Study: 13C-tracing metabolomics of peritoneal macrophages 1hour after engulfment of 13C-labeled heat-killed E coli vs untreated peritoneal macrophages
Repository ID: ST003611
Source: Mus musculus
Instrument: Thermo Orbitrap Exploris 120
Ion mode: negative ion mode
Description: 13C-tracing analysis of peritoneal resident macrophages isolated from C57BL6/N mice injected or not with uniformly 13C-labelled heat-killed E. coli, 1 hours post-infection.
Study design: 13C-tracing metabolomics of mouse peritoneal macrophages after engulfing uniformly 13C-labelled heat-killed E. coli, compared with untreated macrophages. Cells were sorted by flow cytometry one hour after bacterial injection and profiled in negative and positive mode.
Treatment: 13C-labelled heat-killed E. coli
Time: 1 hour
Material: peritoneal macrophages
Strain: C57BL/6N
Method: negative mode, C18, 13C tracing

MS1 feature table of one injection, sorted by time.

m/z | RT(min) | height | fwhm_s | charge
80.917 | 0.03 | 1.0e6 | 2 | -
89.024 | 0.04 | 2.4e5 | 2 | -
126.905 | 0.04 | 2.3e5 | 2 | -
68.014 | 0.04 | 1.6e5 | 1 | -
118.927 | 0.04 | 9.4e4 | 4 | -
78.919 | 0.05 | 9.6e5 | 2 | -
126.905 | 0.06 | 2.0e5 | 2 | -
157.123 | 0.06 | 2.3e5 | 2 | -
80.917 | 0.07 | 1.0e6 | 3 | -
141.017 | 0.07 | 9.9e5 | 3 | -
78.919 | 0.07 | 9.6e5 | 1 | -
126.965 | 0.07 | 7.0e5 | 10 | -
89.024 | 0.07 | 2.4e5 | 2 | -
78.919 | 0.08 | 9.4e5 | 1 | -
157.123 | 0.10 | 2.3e5 | 1 | -
80.917 | 0.11 | 9.9e5 | 6 | -
171.103 | 0.11 | 1.5e5 | 6 | -
217.003 | 0.11 | 8.8e5 | 2 | -
157.123 | 0.12 | 2.3e5 | 2 | -
141.017 | 0.13 | 9.7e5 | 3 | -
126.905 | 0.13 | 2.2e5 | 3 | -
127.001 | 0.13 | 4.0e5 | 5 | -
112.986 | 0.13 | 1.9e5 | 4 | -
120.032 | 0.13 | 1.9e5 | 3 | 1
89.024 | 0.14 | 2.4e5 | 4 | -
217.003 | 0.15 | 8.7e5 | 4 | -
157.123 | 0.15 | 2.5e5 | 3 | -
103.040 | 0.16 | 2.5e5 | 4 | -
126.905 | 0.16 | 2.1e5 | 4 | -
78.919 | 0.17 | 9.6e5 | 5 | -
112.052 | 0.17 | 1.2e5 | 14 | -
141.017 | 0.18 | 9.8e5 | 3 | -
89.024 | 0.19 | 2.4e5 | 1 | -
120.032 | 0.19 | 1.9e5 | 2 | -
134.895 | 0.19 | 3.9e5 | 2 | -
141.017 | 0.20 | 9.3e5 | 3 | -
157.123 | 0.20 | 2.5e5 | 11 | -
80.917 | 0.20 | 1.0e6 | 4 | -
78.919 | 0.21 | 9.0e5 | 1 | -
217.003 | 0.21 | 7.7e5 | 1 | -
120.032 | 0.23 | 2.0e5 | 4 | -
129.056 | 0.24 | 1.7e5 | 2 | -
80.917 | 0.24 | 9.8e5 | 1 | -
89.024 | 0.24 | 2.5e5 | 4 | -
103.040 | 0.24 | 2.5e5 | 4 | -
96.960 | 0.25 | 1.1e5 | 6 | -
141.017 | 0.26 | 9.7e5 | 3 | -
78.919 | 0.26 | 9.3e5 | 3 | -
126.965 | 0.26 | 6.3e5 | 4 | -
80.917 | 0.26 | 9.8e5 | 2 | -
103.040 | 0.26 | 2.5e5 | 7 | -
96.970 | 0.26 | 1.8e5 | 4 | -
217.003 | 0.27 | 8.0e5 | 2 | -
80.917 | 0.28 | 9.5e5 | 1 | -
78.919 | 0.28 | 9.1e5 | 2 | -
112.986 | 0.28 | 2.0e5 | 7 | -
126.965 | 0.29 | 6.1e5 | 1 | -
120.032 | 0.29 | 2.2e5 | 3 | -
147.959 | 0.29 | 1.1e5 | 11 | -
114.934 | 0.29 | 1.7e5 | 16 | -
134.895 | 0.32 | 5.0e5 | 2 | -
126.905 | 0.32 | 2.1e5 | 7 | -
78.919 | 0.33 | 9.6e5 | 4 | -
126.965 | 0.33 | 6.2e5 | 3 | -
80.917 | 0.33 | 1.0e6 | 3 | -
89.024 | 0.33 | 2.5e5 | 7 | -
201.026 | 0.33 | 1.7e5 | 12 | -
141.017 | 0.34 | 9.9e5 | 5 | -
217.003 | 0.34 | 7.7e5 | 5 | -
112.986 | 0.34 | 1.8e5 | 3 | -
127.001 | 0.34 | 4.1e5 | 12 | -
96.970 | 0.34 | 1.6e5 | 5 | -
96.960 | 0.34 | 1.1e5 | 2 | -
112.052 | 0.34 | 1.0e5 | 5 | -
121.030 | 0.34 | 1.0e5 | 14 | 1
80.917 | 0.36 | 9.9e5 | 5 | -
112.986 | 0.36 | 1.7e5 | 1 | -
68.014 | 0.36 | 1.5e5 | 10 | -
132.923 | 0.36 | 1.6e5 | 22 | -
78.919 | 0.37 | 9.0e5 | 2 | -
120.032 | 0.37 | 1.9e5 | 4 | -
126.905 | 0.38 | 2.0e5 | 3 | -
157.123 | 0.39 | 2.3e5 | 3 | -
89.024 | 0.39 | 2.4e5 | 2 | -
120.032 | 0.40 | 2.0e5 | 3 | 1
141.017 | 0.41 | 9.7e5 | 5 | -
126.965 | 0.41 | 6.5e5 | 3 | -
129.056 | 0.42 | 1.6e5 | 9 | -
157.123 | 0.43 | 2.4e5 | 4 | -
118.927 | 0.44 | 9.7e4 | 4 | -
120.032 | 0.45 | 2.0e5 | 3 | -
112.986 | 0.45 | 1.9e5 | 4 | -
126.965 | 0.46 | 6.4e5 | 2 | -
217.003 | 0.46 | 7.1e5 | 7 | -
94.981 | 0.46 | 1.2e5 | 31 | -
80.917 | 0.47 | 9.8e5 | 3 | -
103.040 | 0.47 | 2.4e5 | 4 | -
126.905 | 0.47 | 2.1e5 | 1 | -
187.010 | 0.47 | 9.4e4 | 18 | -
147.959 | 0.47 | 1.2e5 | 6 | -
162.893 | 0.47 | 9.4e4 | 8 | -
141.017 | 0.47 | 1.0e6 | 5 | -
127.001 | 0.47 | 4.0e5 | 6 | -
89.024 | 0.47 | 2.4e5 | 2 | 1
201.026 | 0.48 | 1.7e5 | 3 | -
157.123 | 0.49 | 2.3e5 | 1 | -
112.986 | 0.49 | 1.9e5 | 3 | -
112.052 | 0.49 | 1.1e5 | 8 | -
194.906 | 0.50 | 6.2e5 | 3 | -
80.917 | 0.50 | 1.0e6 | 2 | -
118.927 | 0.50 | 9.6e4 | 5 | -
216.854 | 0.51 | 8.5e5 | 2 | -
217.854 | 0.51 | 1.9e5 | 2 | -
201.026 | 0.51 | 1.7e5 | 3 | 1
214.859 | 0.51 | 1.0e5 | 2 | -
68.014 | 0.51 | 1.5e5 | 9 | -
606.075 | 0.51 | 5.0e5 | 3 | 1
302.534 | 0.51 | 2.1e5 | 2 | 2
335.048 | 0.51 | 2.1e5 | 3 | -
629.135 | 0.51 | 1.7e5 | 3 | 1
613.140 | 0.51 | 1.3e5 | 3 | 1
446.929 | 0.51 | 1.1e5 | 2 | -
345.003 | 0.51 | 1.0e5 | 2 | -
143.916 | 0.51 | 1.0e5 | 2 | -
329.030 | 0.52 | 8.2e5 | 2 | 1
172.998 | 0.52 | 7.8e5 | 2 | 2
164.012 | 0.52 | 7.4e5 | 2 | 2
368.985 | 0.52 | 5.2e5 | 2 | -
350.996 | 0.52 | 4.9e5 | 2 | -
356.993 | 0.52 | 4.6e5 | 3 | -
273.966 | 0.52 | 3.9e5 | 2 | -
565.048 | 0.52 | 3.0e5 | 3 | 1
173.996 | 0.52 | 2.7e5 | 2 | -
383.107 | 0.52 | 2.3e5 | 3 | -
370.980 | 0.52 | 1.9e5 | 4 | -
695.014 | 0.52 | 1.7e5 | 2 | -
697.009 | 0.52 | 1.7e5 | 2 | 1
158.939 | 0.52 | 1.7e5 | 2 | -
444.971 | 0.52 | 1.4e5 | 2 | -
188.972 | 0.52 | 1.4e5 | 14 | -
696.012 | 0.52 | 1.3e5 | 2 | -
354.061 | 0.52 | 3.9e5 | 3 | -
126.905 | 0.52 | 2.4e5 | 4 | -
408.077 | 0.52 | 1.7e5 | 2 | -
369.983 | 0.52 | 1.5e5 | 2 | -
78.959 | 0.52 | 1.3e5 | 1 | -
232.940 | 0.52 | 1.2e5 | 2 | -
338.067 | 0.53 | 4.6e5 | 3 | -
315.042 | 0.53 | 2.5e5 | 2 | -
611.173 | 0.53 | 1.0e5 | 1 | -
755.398 | 0.53 | 9.4e4 | 3 | -
210.029 | 0.53 | 1.8e5 | 4 | -
381.698 | 0.53 | 1.7e5 | 2 | -
247.057 | 0.53 | 1.4e5 | 4 | -
471.252 | 0.53 | 1.0e5 | 1 | -
558.065 | 0.54 | 7.0e5 | 2 | 1
690.356 | 0.54 | 1.1e5 | 2 | -
268.916 | 0.54 | 8.2e5 | 2 | -
353.995 | 0.54 | 6.8e5 | 3 | -
342.998 | 0.54 | 5.7e5 | 3 | -
284.911 | 0.54 | 3.9e5 | 2 | -
461.081 | 0.54 | 3.5e5 | 2 | -
422.061 | 0.54 | 3.4e5 | 2 | -
328.937 | 0.54 | 2.5e5 | 2 | -
358.948 | 0.54 | 2.2e5 | 2 | -
494.092 | 0.54 | 2.1e5 | 2 | -
210.931 | 0.54 | 1.9e5 | 2 | -
399.010 | 0.54 | 1.6e5 | 2 | -
510.244 | 0.55 | 1.0e6 | 1 | -
509.241 | 0.55 | 7.8e5 | 1 | -
338.989 | 0.55 | 6.2e5 | 2 | -
444.980 | 0.55 | 5.6e5 | 2 | -
289.068 | 0.55 | 4.3e5 | 2 | -
261.073 | 0.55 | 3.8e5 | 2 | -
354.984 | 0.55 | 3.8e5 | 1 | -
508.237 | 0.55 | 3.7e5 | 2 | -
88.040 | 0.55 | 3.5e5 | 1 | -
207.015 | 0.55 | 2.9e5 | 2 | -
446.975 | 0.55 | 2.3e5 | 2 | -
422.954 | 0.55 | 2.2e5 | 2 | -
266.958 | 0.55 | 2.2e5 | 1 | -
510.087 | 0.55 | 2.1e5 | 1 | -
506.230 | 0.55 | 2.0e5 | 1 | -
182.997 | 0.55 | 2.0e5 | 2 | -
188.056 | 0.55 | 1.8e5 | 1 | -
275.089 | 0.55 | 1.7e5 | 2 | -
441.983 | 0.55 | 1.7e5 | 2 | -
477.076 | 0.55 | 1.6e5 | 2 | -
449.974 | 0.55 | 1.6e5 | 2 | -
146.867 | 0.55 | 1.6e5 | 2 | -
187.061 | 0.55 | 1.6e5 | 2 | -
271.057 | 0.55 | 1.6e5 | 2 | -
204.004 | 0.55 | 1.4e5 | 2 | -
493.027 | 0.55 | 1.4e5 | 1 | -
152.986 | 0.55 | 1.3e5 | 3 | -
114.020 | 0.55 | 1.3e5 | 3 | -
326.980 | 0.55 | 1.2e5 | 1 | -
420.996 | 0.55 | 1.2e5 | 2 | -
389.051 | 0.55 | 1.2e5 | 1 | -
218.067 | 0.55 | 1.2e5 | 1 | -
